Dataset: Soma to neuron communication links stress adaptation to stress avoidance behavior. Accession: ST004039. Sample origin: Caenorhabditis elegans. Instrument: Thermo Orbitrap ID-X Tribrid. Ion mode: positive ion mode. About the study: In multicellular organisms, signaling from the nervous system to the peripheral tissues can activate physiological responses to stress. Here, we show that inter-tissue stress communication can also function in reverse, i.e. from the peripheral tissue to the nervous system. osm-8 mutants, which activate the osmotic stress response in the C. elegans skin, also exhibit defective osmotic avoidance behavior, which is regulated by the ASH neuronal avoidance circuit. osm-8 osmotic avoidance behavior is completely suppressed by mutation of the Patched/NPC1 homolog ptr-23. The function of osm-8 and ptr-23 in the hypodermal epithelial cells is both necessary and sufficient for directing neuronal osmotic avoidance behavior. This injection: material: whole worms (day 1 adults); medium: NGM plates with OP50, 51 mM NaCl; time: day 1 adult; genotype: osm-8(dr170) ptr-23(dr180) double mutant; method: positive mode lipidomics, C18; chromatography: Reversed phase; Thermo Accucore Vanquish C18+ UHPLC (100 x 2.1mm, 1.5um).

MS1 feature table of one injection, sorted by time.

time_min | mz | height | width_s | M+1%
16.54 | 586.5405 | 1.4e6 | 6 | -
16.54 | 726.6240 | 1.3e6 | 6 | 51
16.54 | 511.5084 | 1.2e6 | 6 | -
16.54 | 1413.1489 | 6.6e5 | 6 | -
16.54 | 580.5664 | 5.6e5 | 8 | 44
16.54 | 1474.1572 | 4.1e5 | 8 | 117
16.54 | 1486.1571 | 3.3e5 | 5 | 108
16.54 | 664.5509 | 1.9e5 | 8 | -
16.54 | 316.1755 | 1.9e5 | 140 | -
16.54 | 961.7324 | 1.9e5 | 12 | -
16.56 | 1099.9879 | 1.1e6 | 6 | -
16.56 | 800.6591 | 9.7e5 | 8 | 42
16.56 | 730.6083 | 8.3e5 | 8 | -
16.56 | 871.6977 | 7.2e5 | 6 | -
16.56 | 840.6462 | 5.1e5 | 8 | 48
16.56 | 858.7026 | 5.1e5 | 6 | -
16.56 | 632.5588 | 4.8e5 | 8 | 61
16.56 | 702.5671 | 4.4e5 | 8 | 68
16.56 | 655.6344 | 4.1e5 | 6 | -
16.56 | 1490.1516 | 3.0e5 | 8 | 123
16.59 | 790.6318 | 8.2e5 | 8 | 51
16.59 | 831.6945 | 6.0e5 | 9 | 56
16.59 | 1340.1441 | 5.8e5 | 6 | -
16.59 | 668.6300 | 4.8e5 | 6 | -
16.59 | 788.6276 | 2.4e5 | 8 | -
16.59 | 589.5552 | 2.1e5 | 6 | -
16.59 | 267.1592 | 2.0e5 | 266 | -
16.59 | 462.2976 | 2.0e5 | 6 | -
16.59 | 253.1799 | 1.6e5 | 183 | -
16.62 | 798.6003 | 9.8e5 | 9 | 43
16.62 | 770.6058 | 7.8e5 | 8 | 48
16.62 | 730.5407 | 6.3e5 | 8 | -
16.62 | 568.5297 | 5.7e5 | 8 | -
16.62 | 768.5895 | 5.4e5 | 8 | 53
16.62 | 465.4665 | 4.4e5 | 6 | -
16.62 | 1482.1239 | 2.7e5 | 9 | 123
16.64 | 583.5406 | 1.7e6 | 6 | 39
16.64 | 547.4696 | 1.1e6 | 6 | 39
16.64 | 612.5934 | 6.2e5 | 11 | 52
16.64 | 652.5879 | 5.1e5 | 11 | 50
16.64 | 339.2891 | 2.5e5 | 9 | -
16.64 | 598.5407 | 2.4e5 | 11 | -
16.64 | 626.5359 | 2.1e5 | 8 | -
16.64 | 325.2735 | 1.9e5 | 8 | -
16.67 | 756.6709 | 6.9e5 | 6 | 49
16.67 | 629.5118 | 6.9e5 | 11 | 42
16.67 | 805.6794 | 2.6e5 | 8 | 56
16.69 | 436.3420 | 1.9e6 | 12 | -
16.69 | 664.5850 | 9.2e5 | 6 | 42
16.69 | 413.2661 | 6.3e5 | 12 | 28
16.69 | 687.6608 | 5.4e5 | 6 | -
16.69 | 846.6683 | 4.3e5 | 8 | -
16.69 | 866.6626 | 3.3e5 | 9 | 53
16.69 | 843.6943 | 3.0e5 | 11 | 73
16.69 | 388.2693 | 2.7e5 | 11 | -
16.69 | 450.3061 | 2.0e5 | 11 | -
16.69 | 492.4047 | 1.8e5 | 9 | -
16.72 | 565.5666 | 1.1e6 | 8 | 39
16.72 | 674.5716 | 1.1e6 | 8 | 52
16.72 | 478.3890 | 6.2e5 | 11 | 31
16.72 | 610.6244 | 6.1e5 | 6 | -
16.72 | 809.6504 | 3.7e5 | 8 | 48
16.72 | 804.6112 | 3.6e5 | 8 | 45
16.72 | 810.6006 | 3.5e5 | 6 | -
16.72 | 392.2643 | 2.7e5 | 11 | -
16.72 | 462.3062 | 2.5e5 | 12 | -
16.72 | 702.6027 | 2.2e5 | 6 | -
16.74 | 766.5977 | 1.1e6 | 6 | 57
16.74 | 832.6866 | 9.5e5 | 6 | 47
16.74 | 786.6004 | 8.8e5 | 8 | 53
16.74 | 1024.7324 | 4.9e5 | 6 | 67
16.74 | 794.6288 | 4.8e5 | 6 | -
16.74 | 776.5795 | 4.8e5 | 11 | 54
16.74 | 842.6624 | 4.8e5 | 9 | 61
16.74 | 589.5187 | 4.3e5 | 6 | 41
16.74 | 821.7018 | 4.2e5 | 6 | 20
16.74 | 623.6197 | 2.4e5 | 6 | 51
16.77 | 746.6057 | 1.9e6 | 6 | 46
16.77 | 849.7053 | 1.3e6 | 8 | 58
16.77 | 540.5349 | 9.4e5 | 8 | 39
16.77 | 822.6420 | 2.4e5 | 8 | -
16.77 | 782.5670 | 1.7e5 | 8 | -
16.77 | 817.6078 | 1.6e5 | 6 | -
16.79 | 1492.1668 | 7.5e5 | 8 | 105
16.79 | 1488.1707 | 6.8e5 | 8 | 73
16.79 | 706.5745 | 6.8e5 | 8 | 41
16.79 | 782.6492 | 5.6e5 | 8 | 57
16.79 | 845.7183 | 2.7e5 | 6 | 41
16.82 | 754.5717 | 1.4e6 | 12 | 50
16.82 | 833.7104 | 4.1e5 | 9 | 63
16.82 | 662.5715 | 3.7e5 | 8 | 55
16.82 | 786.6361 | 2.6e5 | 8 | -
16.82 | 777.6485 | 2.3e5 | 8 | 45
16.82 | 878.6635 | 2.2e5 | 6 | -
16.82 | 591.5703 | 1.9e5 | 6 | -
16.84 | 548.5036 | 6.2e5 | 6 | 43
16.84 | 652.5509 | 2.9e5 | 12 | 48
16.84 | 874.7002 | 2.8e5 | 6 | 65
16.84 | 848.6851 | 2.2e5 | 6 | -
16.84 | 775.6331 | 1.7e5 | 6 | -
16.87 | 839.6607 | 9.4e5 | 9 | 56
16.87 | 716.5821 | 2.6e5 | 12 | 46
16.87 | 875.7323 | 2.6e5 | 6 | 59
16.87 | 1486.1541 | 2.0e5 | 8 | 91
16.89 | 798.6010 | 4.5e5 | 8 | 53
16.92 | 674.5720 | 6.6e5 | 6 | 61
16.95 | 854.6661 | 7.1e5 | 9 | 48
16.95 | 745.6215 | 4.0e5 | 8 | 53
16.95 | 877.7452 | 3.9e5 | 8 | -
16.95 | 800.6974 | 3.4e5 | 6 | -
16.95 | 884.6737 | 3.1e5 | 6 | 64
16.95 | 678.6035 | 3.0e5 | 8 | -
16.95 | 748.5852 | 2.4e5 | 6 | -
16.95 | 784.6218 | 2.1e5 | 6 | -
16.95 | 706.5984 | 1.8e5 | 9 | -
16.97 | 650.5720 | 1.7e6 | 9 | 43
16.97 | 772.6664 | 4.6e5 | 6 | 50
16.97 | 678.5667 | 3.4e5 | 11 | 47
16.97 | 655.5275 | 3.1e5 | 8 | 52
17.00 | 624.5926 | 9.6e5 | 8 | 43
17.00 | 824.6164 | 6.2e5 | 8 | 54
17.00 | 606.5820 | 4.2e5 | 6 | -
17.00 | 866.6628 | 3.5e5 | 8 | 57
17.02 | 643.5272 | 9.6e5 | 9 | 44
17.02 | 666.6033 | 9.0e5 | 9 | 42
17.02 | 1131.9713 | 7.2e5 | 6 | -
17.02 | 1155.0474 | 5.1e5 | 6 | -
17.02 | 339.2892 | 4.6e5 | 6 | -
17.02 | 577.4802 | 4.2e5 | 6 | -
17.02 | 780.5878 | 4.2e5 | 8 | 48
17.02 | 844.6439 | 2.3e5 | 6 | -
17.02 | 659.4839 | 2.0e5 | 6 | -
17.02 | 872.6733 | 1.7e5 | 6 | -
17.05 | 612.5561 | 1.2e6 | 9 | 40
17.05 | 775.6321 | 7.7e5 | 8 | 50
17.05 | 742.5982 | 3.6e5 | 6 | 45
17.05 | 290.1962 | 1.8e5 | 167 | -
17.07 | 728.5824 | 1.2e6 | 8 | 51
17.07 | 450.4306 | 6.6e5 | 8 | -
17.07 | 756.6133 | 5.4e5 | 6 | -
17.07 | 617.5115 | 3.8e5 | 11 | 43
17.07 | 582.5819 | 2.3e5 | 6 | -
17.07 | 800.6168 | 2.2e5 | 11 | 56
17.10 | 656.6191 | 4.5e5 | 6 | -
17.10 | 640.5517 | 2.5e5 | 11 | 41
17.10 | 853.4800 | 2.5e5 | 6 | -
17.12 | 667.5271 | 4.5e5 | 6 | -
17.12 | 690.6033 | 4.4e5 | 6 | -
17.12 | 603.5342 | 2.8e5 | 8 | 46
17.12 | 826.6344 | 2.4e5 | 9 | -
17.12 | 770.6063 | 1.8e5 | 11 | -
17.12 | 577.5190 | 1.6e5 | 6 | -
17.15 | 796.5825 | 4.4e5 | 6 | 42
17.15 | 886.6897 | 2.3e5 | 6 | 53
17.15 | 650.6085 | 1.7e5 | 6 | -
17.17 | 796.6655 | 4.4e5 | 5 | -
17.17 | 836.6580 | 4.4e5 | 6 | -
17.17 | 766.5717 | 4.0e5 | 8 | 51
17.17 | 616.5639 | 3.6e5 | 6 | -
17.17 | 725.3966 | 2.0e5 | 6 | -
17.20 | 842.6629 | 1.1e6 | 11 | 63
17.20 | 576.5713 | 8.8e5 | 6 | 42
17.20 | 789.6842 | 6.7e5 | 8 | 45
17.20 | 812.6164 | 6.4e5 | 8 | 60
17.20 | 1439.2645 | 2.9e5 | 5 | -
17.22 | 768.6709 | 1.9e6 | 8 | 49
17.22 | 711.6972 | 1.3e6 | 6 | 39
17.22 | 682.6454 | 8.8e5 | 8 | 47
17.22 | 804.6475 | 7.3e5 | 9 | 44
17.22 | 707.6182 | 6.8e5 | 8 | 50
17.22 | 725.7129 | 6.7e5 | 6 | 43
17.22 | 627.6125 | 6.1e5 | 6 | -
17.22 | 1371.1953 | 5.4e5 | 8 | 103
17.22 | 1368.1757 | 5.2e5 | 6 | 87
17.22 | 664.5875 | 4.0e5 | 11 | 39
17.22 | 1394.2678 | 3.7e5 | 11 | 91
17.22 | 535.5447 | 3.1e5 | 6 | -
17.22 | 695.6656 | 2.2e5 | 6 | -
17.22 | 697.6824 | 1.7e5 | 6 | -
17.25 | 812.7336 | 1.8e6 | 8 | 58
17.25 | 748.6139 | 1.1e6 | 8 | 30
17.25 | 686.5928 | 8.5e5 | 15 | 52
17.25 | 826.7493 | 7.4e5 | 8 | 66
17.25 | 1270.1601 | 4.2e5 | 8 | 89
17.25 | 725.6290 | 4.1e5 | 6 | -
17.25 | 798.7181 | 3.2e5 | 6 | -
17.25 | 651.5560 | 3.2e5 | 9 | -
17.25 | 784.7031 | 3.0e5 | 6 | -
17.25 | 553.5554 | 2.4e5 | 6 | -
17.25 | 257.1384 | 1.8e5 | 152 | -
17.28 | 676.5872 | 6.5e5 | 9 | 52
17.28 | 669.5664 | 3.7e5 | 9 | 50
17.28 | 788.6527 | 2.9e5 | 11 | -
17.28 | 714.6240 | 2.8e5 | 12 | 58
17.30 | 819.6948 | 5.2e5 | 8 | 55
17.30 | 824.6163 | 4.6e5 | 6 | 49
17.30 | 691.5483 | 2.2e5 | 14 | 57
17.33 | 846.7023 | 9.0e5 | 6 | 52
17.33 | 698.6653 | 4.6e5 | 6 | -
17.33 | 823.6661 | 4.4e5 | 6 | -
